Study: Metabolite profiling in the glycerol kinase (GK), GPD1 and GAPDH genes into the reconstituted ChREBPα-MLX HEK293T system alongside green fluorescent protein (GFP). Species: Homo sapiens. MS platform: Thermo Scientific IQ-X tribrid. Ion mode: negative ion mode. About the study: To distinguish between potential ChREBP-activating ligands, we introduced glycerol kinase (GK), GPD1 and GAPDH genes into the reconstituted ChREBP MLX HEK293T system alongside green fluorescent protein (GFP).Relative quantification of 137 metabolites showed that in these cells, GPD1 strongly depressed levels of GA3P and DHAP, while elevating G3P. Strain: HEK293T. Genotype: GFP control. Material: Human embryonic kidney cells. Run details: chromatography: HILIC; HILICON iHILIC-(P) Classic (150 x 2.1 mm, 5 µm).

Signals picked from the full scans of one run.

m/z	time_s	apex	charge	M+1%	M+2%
172.098	439	1.7e4	-	-	-
214.049	439	1.6e4	-	-	-
183.041	439	1.6e4	-	-	-
72.993	439	1.6e4	-	-	-
349.072	439	1.6e4	-	-	-
189.077	439	1.4e4	-	-	-
216.088	439	1.3e4	-	-	-
162.023	440	1.8e5	-	-	-
200.056	440	1.6e5	-	-	-
245.078	440	1.1e5	-	-	-
115.040	440	5.0e4	-	-	-
260.023	440	4.6e4	-	-	-
136.892	440	4.5e4	-	-	-
307.033	440	4.2e4	-	-	-
155.059	440	4.1e4	-	-	-
93.046	440	4.0e4	-	-	-
291.083	440	3.6e4	-	-	-
265.019	440	3.5e4	-	-	-
110.072	440	3.5e4	-	-	-
241.012	440	3.4e4	-	-	-
169.098	440	3.3e4	-	-	-
227.067	440	3.2e4	-	-	-
212.075	440	2.6e4	-	-	-
117.056	440	2.6e4	-	-	-
171.066	440	2.5e4	-	-	-
116.900	440	2.3e4	-	-	-
84.045	440	2.3e4	-	-	-
135.895	440	2.0e4	-	-	-
327.181	440	1.9e4	-	-	-
88.259	440	1.7e4	-	-	-
238.108	440	1.5e4	-	-	-
87.822	440	1.4e4	-	-	-
157.087	440	1.3e4	-	-	-
343.091	440	1.3e4	-	-	-
170.082	440	1.3e4	-	-	-
331.555	442	1.1e5	2	30	-
143.035	442	1.1e5	1	7	-
185.057	442	6.2e4	-	-	-
926.255	442	6.0e4	1	44	-
168.018	442	4.5e4	-	-	-
